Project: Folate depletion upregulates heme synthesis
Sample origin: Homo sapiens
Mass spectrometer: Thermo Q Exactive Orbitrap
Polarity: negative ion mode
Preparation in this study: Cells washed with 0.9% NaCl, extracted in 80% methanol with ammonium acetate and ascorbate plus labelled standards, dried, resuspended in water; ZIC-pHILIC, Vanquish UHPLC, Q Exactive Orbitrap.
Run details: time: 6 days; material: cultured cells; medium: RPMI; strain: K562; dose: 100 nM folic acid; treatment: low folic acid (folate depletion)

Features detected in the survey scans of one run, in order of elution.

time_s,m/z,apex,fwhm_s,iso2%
654,312.463,4.1e5,7,-
654,179.047,3.8e5,11,-
654,305.062,3.8e5,23,-
654,318.047,3.5e5,23,-
654,210.041,3.4e5,13,-
654,383.026,3.4e5,11,-
654,179.064,3.4e5,13,-
654,247.046,3.0e5,11,-
654,230.030,2.9e5,10,-
654,74.025,2.6e5,13,-
654,283.029,2.4e5,10,-
654,338.073,1.8e5,9,-
654,535.036,1.4e5,10,-
654,236.902,1.4e5,7,-
654,360.057,1.3e5,13,-
654,647.917,1.3e5,9,12
654,274.057,1.3e5,10,-
654,179.067,1.2e5,9,-
654,113.024,1.2e5,17,-
654,257.041,1.1e5,10,-
654,234.062,1.0e5,10,-
654,314.052,1.0e5,7,-
654,228.028,1.0e5,7,-
654,233.030,9.9e4,16,-
654,723.914,9.2e4,9,-
654,178.992,8.5e4,11,-
654,143.035,8.3e4,13,-
654,231.014,8.2e4,7,-
654,292.067,8.2e4,10,-
654,241.059,7.9e4,9,-
654,587.938,7.8e4,4,-
654,348.057,7.4e4,11,-
655,422.038,3.4e5,16,-
655,270.025,8.9e4,9,-
656,708.024,5.9e5,13,19
656,460.054,3.1e5,9,-
656,235.013,2.6e5,13,-
656,191.020,2.4e5,24,-
656,119.035,1.9e5,11,-
656,552.064,1.8e5,6,-
656,483.022,1.5e5,5,-
656,549.938,1.5e5,15,-
656,248.041,1.5e5,15,-
656,88.988,1.4e5,11,-
656,348.026,1.2e5,12,-
656,459.057,1.2e5,9,-
656,228.015,1.1e5,14,-
656,390.955,1.0e5,9,-
656,421.042,9.0e4,11,-
656,203.067,7.4e4,11,-
656,475.036,7.2e4,13,-
657,537.054,2.2e5,7,-
657,626.937,9.9e4,13,-
657,534.053,9.0e4,12,-
657,406.503,8.1e4,9,-
658,78.959,7.0e5,11,-
658,516.972,6.1e5,10,-
658,264.473,6.0e5,14,-
658,349.022,5.7e5,11,-
658,117.019,3.7e5,32,-
658,261.025,3.2e5,14,-
658,135.024,3.2e5,22,-
658,426.982,2.5e5,11,-
658,814.018,1.8e5,9,-
658,543.933,1.5e5,12,-
658,204.051,1.3e5,15,-
658,571.106,1.1e5,11,-
658,547.002,9.1e4,12,-
658,433.042,8.3e4,7,-
658,464.048,8.3e4,5,-
659,528.458,1.5e5,11,-
660,134.047,6.1e5,13,-
660,392.903,5.5e5,13,15
660,545.967,5.4e5,15,-
660,135.034,3.4e5,19,-
660,792.049,1.8e5,11,-
660,118.014,1.4e5,11,-
660,505.949,9.5e4,11,-
660,561.947,9.4e4,12,-
660,423.061,8.9e4,15,-
660,342.071,8.8e4,15,-
660,84.009,7.6e4,102,-
660,135.012,7.6e4,17,-
661,507.992,5.7e5,13,-
661,493.071,2.4e5,11,13
661,367.486,1.2e5,11,-
661,506.026,1.2e5,13,-
662,350.041,7.5e5,13,-
662,282.019,6.8e5,12,-
662,319.043,4.0e5,20,-
662,735.981,2.9e5,13,-
662,307.031,2.6e5,22,-
662,415.036,2.4e5,12,-
662,379.032,2.4e5,15,-
662,417.022,2.1e5,14,-
662,152.986,2.1e5,9,-
662,219.014,2.1e5,26,-
662,229.035,1.7e5,19,-
662,307.048,1.6e5,21,-
662,546.502,1.4e5,10,-
662,220.179,1.3e5,6,-
662,515.053,1.0e5,11,-
662,346.056,9.3e4,10,-
662,587.030,8.3e4,17,-
662,105.757,7.2e4,15,-
663,438.982,1.3e5,12,-
664,135.035,4.7e5,20,-
664,135.025,3.6e5,19,-
664,247.009,3.5e5,12,-
664,422.998,2.1e5,16,-
664,437.018,1.9e5,16,-
664,422.984,1.1e5,13,-
664,244.961,8.5e4,7,-
664,479.109,8.5e4,19,-
667,211.001,3.6e5,17,-
667,704.988,2.0e5,11,-
667,171.041,1.1e5,15,-
667,347.042,8.1e4,9,-
667,462.076,7.8e4,7,-
667,72.009,7.5e4,9,-
668,344.026,1.2e5,17,-
669,228.996,3.1e5,18,-
669,144.030,2.4e5,13,-
669,348.038,2.1e5,10,-
669,188.020,2.0e5,11,-
669,536.068,1.6e5,12,-
669,361.033,1.6e5,8,-
669,189.052,1.6e5,13,-
669,100.040,1.3e5,13,-
669,328.937,1.2e5,7,-
669,273.997,1.1e5,10,-
669,243.026,1.1e5,12,-
669,276.053,9.8e4,10,-
669,261.072,9.2e4,12,-
669,182.997,8.2e4,11,-
670,362.017,4.5e5,11,-
670,353.047,1.6e5,9,-
670,375.029,9.8e4,9,-
671,742.071,3.9e5,13,-
671,203.020,2.9e5,15,-
671,103.051,2.2e5,13,-
671,289.115,1.9e5,10,-
671,320.043,1.5e5,12,-
671,361.020,1.4e5,9,-
671,425.999,1.2e5,8,-
671,406.024,9.2e4,10,-
671,326.973,7.4e4,13,-
673,233.030,1.6e5,14,-
673,309.506,1.6e5,11,-
673,500.068,1.1e5,16,-
673,349.054,9.0e4,21,-
674,437.037,1.2e5,13,-
675,112.988,7.2e5,13,-
675,306.046,6.2e5,14,-
675,221.030,4.3e5,15,-
675,175.036,2.5e5,15,-
675,177.040,1.8e5,17,-
675,113.996,1.7e5,13,-
675,245.030,1.6e5,15,-
675,317.062,1.3e5,21,-
675,522.054,8.5e4,15,-
675,401.061,8.1e4,11,-
676,467.045,9.6e4,11,-
677,341.015,4.0e5,11,-
677,247.046,1.9e5,10,-
677,513.052,1.6e5,15,-
677,251.041,1.3e5,22,-
677,289.020,1.2e5,21,-
677,151.038,9.3e4,11,-
677,431.047,9.3e4,19,-
677,325.065,8.6e4,8,-
677,299.041,7.5e4,22,-
677,253.035,7.3e4,14,-
680,249.025,3.6e5,13,-
680,327.036,2.9e5,17,-
680,297.025,2.5e5,13,-
680,455.094,2.4e5,13,-
680,489.076,1.7e5,8,-
680,141.019,1.3e5,17,-
680,589.108,1.1e5,11,-
680,400.993,1.1e5,12,-
680,370.979,8.1e4,9,-
680,186.046,7.7e4,15,-
681,329.015,1.6e5,11,-
681,281.051,1.2e5,13,-
681,434.094,1.2e5,13,-
681,275.088,8.1e4,12,-
682,152.986,1.2e5,11,-
682,206.967,9.4e4,15,-
682,182.009,9.1e4,15,-
682,744.086,8.9e4,17,-
682,196.025,7.5e4,20,-
683,239.003,1.0e5,47,-
684,404.047,2.4e5,14,-
684,402.011,1.7e5,13,-
684,269.041,1.6e5,15,-
684,371.538,1.3e5,13,-
684,111.020,8.4e4,15,-
685,288.036,1.2e5,27,-
685,360.057,1.2e5,26,-
